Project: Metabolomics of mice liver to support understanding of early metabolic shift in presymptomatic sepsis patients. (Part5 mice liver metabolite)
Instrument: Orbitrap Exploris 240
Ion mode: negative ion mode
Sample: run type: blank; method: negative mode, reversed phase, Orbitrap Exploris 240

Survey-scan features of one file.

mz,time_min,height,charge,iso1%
398.887,14.21,3.7e4,-,-
319.890,14.21,3.3e4,-,-
271.874,14.22,4.6e4,-,-
437.814,14.22,4.4e4,-,-
218.952,14.22,3.8e4,-,-
227.887,14.22,3.0e4,-,-
285.853,14.24,4.6e4,-,-
274.960,14.24,4.5e4,-,-
353.849,14.24,3.7e4,-,-
369.878,14.24,3.5e4,-,-
218.869,14.24,3.5e4,-,-
284.878,14.24,3.2e4,-,-
421.843,14.24,3.2e4,-,-
138.899,14.24,3.0e4,-,-
141.936,14.24,2.8e4,-,-
147.942,14.24,2.8e4,-,-
525.771,14.25,3.4e4,-,-
497.813,14.25,3.0e4,-,-
188.888,14.25,2.8e4,-,-
159.860,14.25,2.4e4,-,-
518.831,14.26,4.7e4,-,-
146.884,14.26,4.7e4,-,-
507.876,14.26,4.4e4,-,-
159.887,14.26,3.9e4,-,-
324.846,14.26,3.2e4,-,-
172.831,14.26,3.2e4,-,-
276.896,14.26,3.0e4,-,-
147.935,14.27,4.5e4,-,-
181.907,14.27,3.8e4,-,-
233.890,14.27,3.8e4,-,-
474.781,14.27,3.0e4,-,-
452.923,14.28,4.2e4,-,-
128.871,14.28,3.8e4,-,-
234.932,14.28,3.0e4,-,-
186.853,14.28,2.4e4,-,-
426.829,14.29,3.9e4,-,-
657.716,14.29,3.2e4,-,-
349.903,14.29,3.2e4,-,-
594.838,14.30,4.2e4,-,-
344.864,14.30,3.5e4,-,-
174.961,14.30,2.9e4,-,-
617.767,14.31,2.9e4,-,-
210.867,14.32,3.4e4,-,-
231.871,14.32,3.3e4,-,-
141.936,14.32,3.2e4,-,-
330.899,14.32,3.2e4,-,-
215.861,14.32,2.7e4,-,-
191.932,14.33,5.3e4,-,-
393.894,14.33,4.7e4,-,-
86.947,14.33,4.5e4,-,-
744.785,14.33,3.4e4,-,-
157.881,14.33,2.7e4,-,-
398.887,14.34,2.7e4,-,-
222.841,14.34,2.4e4,-,-
414.851,14.36,3.2e4,-,-
500.784,14.36,3.2e4,-,-
191.937,14.36,3.2e4,-,-
319.890,14.36,3.2e4,-,-
290.937,14.36,2.6e4,-,-
134.875,14.37,3.9e4,-,-
155.897,14.37,3.3e4,-,-
464.803,14.38,3.3e4,-,-
619.767,14.39,4.7e4,-,-
518.831,14.39,3.9e4,-,-
404.954,14.39,3.7e4,-,-
544.818,14.39,3.6e4,-,-
250.884,14.39,3.4e4,-,-
501.155,14.39,3.4e4,-,-
136.892,14.39,3.3e4,-,-
128.871,14.39,3.1e4,-,-
167.924,14.39,2.9e4,-,-
446.103,14.40,7.3e4,-,-
426.172,14.40,5.2e4,-,-
131.944,14.40,4.0e4,-,-
191.946,14.40,4.0e4,-,-
477.141,14.40,3.4e4,-,-
292.883,14.40,3.4e4,-,-
260.981,14.40,2.9e4,-,-
793.691,14.40,2.8e4,-,-
633.167,14.41,7.0e4,-,-
304.915,14.41,6.0e4,-,-
712.458,14.41,5.8e4,-,-
610.810,14.41,4.2e4,-,-
130.984,14.41,3.4e4,-,-
184.890,14.41,3.1e4,-,-
472.197,14.41,2.8e4,-,-
187.097,14.41,2.8e4,-,-
440.155,14.42,5.6e4,-,-
203.074,14.42,4.0e4,-,-
236.920,14.42,3.9e4,-,-
308.864,14.42,3.7e4,-,-
517.779,14.42,3.5e4,-,-
270.971,14.42,3.5e4,-,-
355.850,14.42,3.1e4,-,-
445.239,14.43,6.8e4,-,-
471.200,14.43,4.3e4,-,-
417.849,14.43,4.0e4,-,-
538.187,14.43,3.8e4,-,-
455.138,14.43,3.8e4,-,-
261.881,14.43,3.7e4,-,-
325.907,14.43,3.6e4,-,-
582.881,14.43,3.0e4,-,-
186.114,14.43,2.9e4,-,-
369.878,14.43,2.8e4,-,-
444.106,14.44,8.6e4,-,-
473.191,14.44,7.5e4,-,-
257.919,14.44,4.6e4,-,-
188.888,14.44,3.7e4,-,-
591.762,14.44,3.3e4,-,-
123.911,14.44,3.3e4,-,-
220.945,14.44,3.0e4,-,-
297.864,14.44,2.3e4,-,-
466.160,14.45,7.5e4,-,-
410.198,14.45,4.7e4,-,-
330.827,14.45,4.3e4,-,-
350.858,14.45,3.6e4,-,-
634.169,14.45,3.2e4,-,-
309.174,14.45,3.1e4,-,-
542.180,14.45,3.1e4,-,-
487.170,14.46,8.2e4,-,-
470.198,14.46,7.9e4,-,-
575.125,14.46,5.8e4,-,-
452.181,14.46,5.6e4,-,-
503.156,14.46,4.4e4,-,-
228.898,14.46,3.6e4,-,-
289.895,14.46,3.4e4,-,-
463.890,14.46,3.3e4,-,-
678.796,14.46,2.9e4,-,-
465.166,14.48,6.8e4,-,-
404.161,14.48,5.4e4,-,-
565.097,14.48,4.7e4,-,-
442.152,14.48,3.9e4,-,-
419.240,14.48,3.8e4,-,-
358.841,14.48,3.5e4,-,-
463.162,14.48,3.5e4,-,-
340.203,14.48,3.4e4,-,-
171.947,14.49,6.2e4,-,-
482.811,14.49,4.4e4,-,-
189.858,14.49,4.4e4,-,-
428.187,14.49,4.3e4,-,-
624.754,14.49,4.1e4,-,-
349.903,14.49,3.5e4,-,-
491.182,14.49,2.9e4,-,-
328.891,14.49,2.8e4,-,-
654.806,14.50,5.2e4,-,-
154.974,14.50,4.6e4,-,-
432.182,14.50,3.2e4,-,-
189.940,14.50,3.1e4,-,-
260.917,14.51,4.3e4,-,-
372.901,14.51,4.2e4,-,-
199.851,14.51,4.0e4,-,-
147.939,14.51,3.4e4,-,-
259.872,14.51,3.3e4,-,-
130.939,14.51,3.1e4,-,-
218.869,14.51,2.8e4,-,-
178.904,14.52,4.0e4,-,-
290.890,14.52,3.9e4,-,-
500.784,14.52,3.7e4,-,-
155.897,14.53,3.5e4,-,-
342.825,14.54,4.4e4,-,-
433.872,14.54,4.2e4,-,-
641.776,14.54,4.0e4,-,-
407.879,14.54,3.1e4,-,-
86.947,14.54,2.6e4,-,-
178.961,14.54,2.5e4,-,-
195.855,14.55,3.4e4,-,-
172.894,14.55,3.1e4,-,-
518.831,14.56,3.4e4,-,-
250.900,14.56,2.6e4,-,-
157.881,14.56,2.6e4,-,-
541.824,14.57,3.9e4,-,-
199.887,14.57,3.3e4,-,-
524.775,14.59,4.1e4,-,-
297.925,14.59,4.0e4,-,-
246.908,14.59,3.7e4,-,-
525.771,14.59,3.4e4,-,-
522.776,14.59,3.3e4,-,-
100.953,14.59,2.8e4,-,-
224.908,14.60,4.2e4,-,-
464.803,14.60,3.5e4,-,-
369.877,14.60,3.3e4,-,-
193.997,14.60,3.1e4,-,-
557.814,14.60,2.9e4,-,-
398.887,14.60,2.9e4,-,-
136.892,14.60,2.2e4,-,-
218.952,14.61,3.9e4,-,-
294.880,14.61,3.8e4,-,-
172.830,14.61,3.6e4,-,-
184.890,14.61,3.4e4,-,-
101.981,14.61,3.4e4,-,-
84.991,14.62,3.8e4,-,-
468.816,14.63,3.8e4,-,-
518.831,14.63,3.4e4,-,-
203.074,14.63,3.1e4,-,-
778.711,14.63,3.0e4,-,-
324.908,14.63,2.9e4,-,-
191.843,14.64,3.8e4,-,-
582.881,14.64,3.7e4,-,-
793.691,14.64,3.6e4,-,-
149.004,14.64,3.5e4,-,-
